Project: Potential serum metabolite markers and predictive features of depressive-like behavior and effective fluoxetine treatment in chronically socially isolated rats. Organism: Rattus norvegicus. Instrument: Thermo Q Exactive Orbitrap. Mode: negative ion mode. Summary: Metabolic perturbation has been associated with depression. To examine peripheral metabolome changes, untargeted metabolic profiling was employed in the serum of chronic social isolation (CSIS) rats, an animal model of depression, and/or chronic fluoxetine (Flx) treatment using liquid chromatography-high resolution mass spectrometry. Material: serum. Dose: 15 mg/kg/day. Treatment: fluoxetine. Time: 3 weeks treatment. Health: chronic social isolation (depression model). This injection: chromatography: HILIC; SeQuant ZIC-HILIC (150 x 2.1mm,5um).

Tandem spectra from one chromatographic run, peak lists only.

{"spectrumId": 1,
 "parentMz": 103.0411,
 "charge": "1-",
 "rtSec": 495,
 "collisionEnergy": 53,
 "ions": [[52.9006, 289], [57.0345, 526], [59.0138, 791], [73.0296, 690], [103.0414, 999]]}

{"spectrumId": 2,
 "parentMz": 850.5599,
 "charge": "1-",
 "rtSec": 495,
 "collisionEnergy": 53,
 "ions": [[78.9593, 829], [91.9732, 165], [184.2215, 38], [255.2329, 270], [263.8307, 47], [279.2321, 61], [291.0724, 47], [323.7772, 45], [393.2566, 47], [584.3264, 45], [726.5948, 44], [790.5390, 569], [850.5631, 999]]}

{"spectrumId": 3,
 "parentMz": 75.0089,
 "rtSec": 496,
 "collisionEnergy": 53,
 "ions": [[75.0090, 999], [75.2544, 125]]}

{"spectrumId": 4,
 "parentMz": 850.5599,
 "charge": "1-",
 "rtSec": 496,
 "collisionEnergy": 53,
 "ions": [[60.0303, 76], [78.9594, 999], [80.9531, 95], [83.0570, 99], [91.9728, 347], [253.3145, 96], [255.2335, 260], [255.2644, 92], [393.9923, 115], [701.5931, 122], [717.9014, 111], [791.5403, 695]]}

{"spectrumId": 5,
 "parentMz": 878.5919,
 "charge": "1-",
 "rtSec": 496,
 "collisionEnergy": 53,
 "ions": [[61.0169, 73], [78.9594, 733], [91.9753, 85], [159.1661, 86], [210.7765, 98], [283.2649, 116], [285.9952, 95], [686.1294, 107], [818.5688, 449], [878.5933, 999]]}

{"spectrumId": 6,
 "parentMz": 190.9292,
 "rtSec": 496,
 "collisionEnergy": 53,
 "ions": [[54.2171, 709], [59.1710, 750], [60.6138, 759], [91.9722, 999]]}

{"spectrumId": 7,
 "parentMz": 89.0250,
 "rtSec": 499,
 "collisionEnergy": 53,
 "ions": [[71.0140, 23], [87.0093, 17], [89.0251, 999]]}

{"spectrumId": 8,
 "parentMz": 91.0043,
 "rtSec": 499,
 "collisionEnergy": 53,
 "ions": [[56.5331, 765], [66.9600, 760], [67.3019, 671], [77.2097, 999]]}

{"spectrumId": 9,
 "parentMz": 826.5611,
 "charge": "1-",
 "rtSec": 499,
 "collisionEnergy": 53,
 "ions": [[78.9594, 999], [159.8379, 32], [224.0702, 33], [255.2345, 45], [279.2327, 366], [281.2480, 205], [283.0833, 35], [317.2191, 34], [353.0511, 39], [768.5553, 323]]}

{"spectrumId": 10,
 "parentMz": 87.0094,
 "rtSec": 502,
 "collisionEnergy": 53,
 "ions": [[52.6704, 219], [56.3092, 210], [58.8347, 258], [64.6736, 247], [78.9856, 246], [87.0095, 999]]}

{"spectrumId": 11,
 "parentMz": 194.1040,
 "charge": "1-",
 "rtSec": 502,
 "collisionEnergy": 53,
 "ions": [[91.9709, 612], [91.9771, 999], [110.8581, 252], [132.0815, 279]]}

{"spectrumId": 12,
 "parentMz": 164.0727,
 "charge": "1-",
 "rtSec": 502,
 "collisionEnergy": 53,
 "ions": [[72.0092, 422], [91.9740, 235], [147.0465, 999], [164.0727, 601]]}

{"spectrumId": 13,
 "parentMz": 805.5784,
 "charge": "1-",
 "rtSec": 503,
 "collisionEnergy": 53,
 "ions": [[78.9593, 994], [91.9726, 285], [164.8678, 101], [186.8413, 121], [207.2172, 119], [255.2318, 180], [256.2365, 215], [281.2480, 424], [282.2524, 364], [321.2262, 141], [364.8494, 126], [568.4213, 110], [745.5607, 540], [805.5803, 999]]}

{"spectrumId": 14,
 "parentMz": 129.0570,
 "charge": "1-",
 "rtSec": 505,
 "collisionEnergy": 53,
 "ions": [[58.2657, 414], [65.3618, 366], [67.6851, 411], [76.5912, 370], [84.4403, 447], [119.3120, 438], [129.0570, 999]]}

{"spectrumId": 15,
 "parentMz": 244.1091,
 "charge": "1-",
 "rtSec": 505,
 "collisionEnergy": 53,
 "ions": [[74.0249, 807], [91.0395, 317], [97.0418, 560], [116.0522, 420], [144.9001, 285], [229.2249, 267], [244.1090, 999]]}

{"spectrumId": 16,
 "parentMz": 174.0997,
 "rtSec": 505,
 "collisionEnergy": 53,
 "ions": [[56.9646, 68], [75.0131, 294], [98.0802, 76], [156.0767, 999], [174.0999, 948]]}

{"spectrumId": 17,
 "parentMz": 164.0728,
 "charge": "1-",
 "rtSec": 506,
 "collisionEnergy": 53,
 "ions": [[51.4639, 112], [60.1566, 130], [72.0093, 253], [89.8523, 123], [126.1227, 136], [148.0499, 999], [157.4123, 138]]}

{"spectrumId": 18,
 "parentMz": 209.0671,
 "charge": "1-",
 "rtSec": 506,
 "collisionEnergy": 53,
 "ions": [[50.9060, 572], [91.9721, 999], [126.1568, 621], [158.1407, 699]]}

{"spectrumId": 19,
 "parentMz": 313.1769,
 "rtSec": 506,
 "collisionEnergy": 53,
 "ions": [[50.9168, 90], [72.0093, 201], [86.0530, 145], [147.0465, 340], [164.0730, 999], [219.2702, 153]]}

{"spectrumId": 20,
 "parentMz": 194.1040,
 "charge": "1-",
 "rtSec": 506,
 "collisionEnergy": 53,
 "ions": [[86.5455, 392], [91.9715, 870], [91.9774, 999], [157.2872, 366], [174.2229, 384]]}

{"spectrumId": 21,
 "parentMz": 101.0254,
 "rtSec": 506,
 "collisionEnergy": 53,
 "ions": [[59.3496, 636], [67.1054, 594], [89.7194, 629], [90.9316, 620], [101.0255, 999]]}

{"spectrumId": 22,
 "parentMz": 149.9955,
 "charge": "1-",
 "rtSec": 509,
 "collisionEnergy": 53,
 "ions": [[57.1151, 574], [91.2507, 498], [100.4625, 533], [106.0061, 910], [126.0196, 541], [132.1982, 659], [132.3763, 662], [139.4787, 549], [149.9956, 999]]}

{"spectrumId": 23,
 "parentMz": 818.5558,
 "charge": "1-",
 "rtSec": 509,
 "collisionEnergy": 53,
 "ions": [[61.9882, 268], [78.9593, 999], [171.1035, 165], [255.2335, 370], [256.2358, 129], [277.2185, 180], [295.2266, 113], [454.2209, 107], [593.9657, 102], [749.6139, 116], [759.5438, 432], [785.9315, 94]]}

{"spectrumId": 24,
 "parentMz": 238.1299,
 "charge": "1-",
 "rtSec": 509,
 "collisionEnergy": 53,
 "ions": [[78.1106, 729], [91.9740, 999], [106.0780, 770], [228.0257, 781]]}

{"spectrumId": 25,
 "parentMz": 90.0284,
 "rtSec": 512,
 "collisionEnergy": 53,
 "ions": [[60.0367, 26], [77.0171, 27], [79.0282, 27], [85.0779, 26], [88.0126, 30], [90.0285, 999]]}

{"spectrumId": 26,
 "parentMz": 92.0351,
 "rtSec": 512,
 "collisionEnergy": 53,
 "ions": [[55.1729, 130], [92.0352, 999]]}

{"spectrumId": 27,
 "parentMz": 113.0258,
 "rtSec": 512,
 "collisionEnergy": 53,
 "ions": [[57.0343, 310], [68.9958, 400], [85.0300, 999], [91.9743, 153]]}

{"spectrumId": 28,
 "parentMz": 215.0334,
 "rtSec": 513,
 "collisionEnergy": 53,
 "ions": [[54.9663, 626], [56.5992, 720], [65.5531, 613], [67.5796, 674], [77.4301, 932], [108.8449, 999], [123.3798, 983], [178.8183, 951]]}

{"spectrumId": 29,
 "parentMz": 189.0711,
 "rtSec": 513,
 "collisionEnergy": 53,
 "ions": [[58.0024, 512], [62.9445, 616], [91.9767, 781], [171.0600, 711], [189.0708, 999]]}

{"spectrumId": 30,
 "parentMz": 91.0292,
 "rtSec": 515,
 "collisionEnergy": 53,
 "ions": [[52.6301, 157], [54.5607, 163], [59.8731, 154], [69.3253, 165], [76.4822, 210], [78.6432, 204], [91.0294, 999]]}

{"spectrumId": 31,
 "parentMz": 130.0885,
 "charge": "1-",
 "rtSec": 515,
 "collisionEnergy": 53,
 "ions": [[52.2393, 15], [57.7943, 14], [60.3166, 15], [82.5080, 19], [90.2811, 17], [108.4085, 21], [130.0886, 999]]}

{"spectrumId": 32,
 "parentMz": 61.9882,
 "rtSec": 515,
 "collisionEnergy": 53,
 "ions": [[61.9882, 999]]}

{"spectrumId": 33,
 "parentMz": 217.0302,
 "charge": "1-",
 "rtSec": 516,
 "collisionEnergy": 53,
 "ions": [[53.4393, 579], [57.7516, 651], [65.2870, 692], [66.2604, 625], [74.6199, 607], [130.3355, 828], [138.7288, 725], [181.0809, 999], [181.4591, 678], [201.9199, 877]]}

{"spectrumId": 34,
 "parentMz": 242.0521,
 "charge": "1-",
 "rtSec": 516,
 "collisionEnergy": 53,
 "ions": [[58.1736, 712], [69.2024, 747], [70.9187, 764], [84.1640, 778], [125.3047, 786], [215.7323, 999]]}

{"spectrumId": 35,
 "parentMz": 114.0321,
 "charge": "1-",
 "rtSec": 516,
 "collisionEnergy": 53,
 "ions": [[59.0249, 91], [63.9083, 34], [71.0252, 317], [91.9760, 65], [114.0322, 999]]}

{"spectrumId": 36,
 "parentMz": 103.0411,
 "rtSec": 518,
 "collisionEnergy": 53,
 "ions": [[51.7144, 289], [55.8577, 218], [57.0344, 999], [59.0137, 863], [62.4403, 244], [68.8129, 262], [77.4820, 249], [88.5498, 243], [92.5331, 308], [97.2982, 250], [103.0412, 751]]}

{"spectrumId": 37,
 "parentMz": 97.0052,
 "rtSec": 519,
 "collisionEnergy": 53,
 "ions": [[69.0446, 11], [83.9969, 10], [97.0054, 999]]}

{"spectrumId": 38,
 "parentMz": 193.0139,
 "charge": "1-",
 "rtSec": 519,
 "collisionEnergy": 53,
 "ions": [[51.0681, 498], [52.4316, 629], [55.3572, 601], [73.3083, 555], [82.3240, 737], [93.4160, 644], [157.0372, 999]]}

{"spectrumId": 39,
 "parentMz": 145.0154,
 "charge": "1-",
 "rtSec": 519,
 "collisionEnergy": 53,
 "ions": [[51.2078, 862], [77.4922, 835], [78.3734, 871], [91.9760, 972], [98.6036, 999], [101.0256, 930], [113.4207, 899], [119.4634, 939]]}

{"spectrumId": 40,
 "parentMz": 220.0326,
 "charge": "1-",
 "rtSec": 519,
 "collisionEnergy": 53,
 "ions": [[53.0442, 314], [60.9132, 382], [61.9883, 999], [91.9610, 367], [163.9556, 404]]}

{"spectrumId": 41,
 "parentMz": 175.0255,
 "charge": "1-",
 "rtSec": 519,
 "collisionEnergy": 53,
 "ions": [[62.6256, 336], [87.0093, 999], [95.3232, 359], [106.4212, 514], [117.1259, 446], [165.6798, 391]]}

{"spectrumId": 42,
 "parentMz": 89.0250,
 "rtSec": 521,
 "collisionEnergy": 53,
 "ions": [[71.0138, 31], [87.0094, 17], [89.0251, 999]]}

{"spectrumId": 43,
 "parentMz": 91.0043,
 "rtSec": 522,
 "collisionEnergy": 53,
 "ions": [[56.0962, 999], [79.9769, 912], [80.1325, 968]]}

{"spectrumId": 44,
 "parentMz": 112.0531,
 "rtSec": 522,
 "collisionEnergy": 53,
 "ions": [[57.0152, 22], [76.0518, 20], [81.9050, 21], [89.1076, 21], [95.0052, 22], [112.0532, 999]]}

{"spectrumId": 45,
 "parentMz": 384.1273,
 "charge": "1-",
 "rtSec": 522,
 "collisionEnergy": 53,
 "ions": [[56.9934, 441], [113.0195, 575], [157.0381, 999], [159.9265, 615], [187.8393, 677]]}

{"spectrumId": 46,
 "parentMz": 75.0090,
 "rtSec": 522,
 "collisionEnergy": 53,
 "ions": [[51.9069, 65], [67.4309, 72], [75.0091, 999]]}

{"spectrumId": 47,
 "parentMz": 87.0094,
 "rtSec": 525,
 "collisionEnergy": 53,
 "ions": [[59.6926, 134], [74.2970, 175], [75.2995, 156], [76.2498, 198], [80.1418, 156], [87.0094, 999]]}

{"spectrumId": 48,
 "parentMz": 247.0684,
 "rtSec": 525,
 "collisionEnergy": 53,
 "ions": [[91.9716, 959], [91.9774, 999], [119.9920, 446], [161.9207, 459]]}

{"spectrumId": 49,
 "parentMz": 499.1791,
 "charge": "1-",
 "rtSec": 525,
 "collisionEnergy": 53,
 "ions": [[66.0347, 282], [91.9766, 821], [111.8886, 239], [113.8698, 230], [160.8402, 229], [252.7881, 241], [269.8352, 242], [272.0891, 999]]}

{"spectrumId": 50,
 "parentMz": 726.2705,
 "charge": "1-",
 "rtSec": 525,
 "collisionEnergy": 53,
 "ions": [[70.0193, 717], [79.0592, 936], [91.9765, 944], [125.9479, 886], [153.1824, 828], [300.7470, 999], [558.9131, 934], [663.1740, 986], [722.0514, 900]]}

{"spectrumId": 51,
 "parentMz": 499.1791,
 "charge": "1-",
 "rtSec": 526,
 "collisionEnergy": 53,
 "ions": [[51.7512, 739], [58.2208, 772], [132.9999, 771], [151.3295, 808], [169.8839, 877], [196.2349, 862], [289.5232, 999]]}
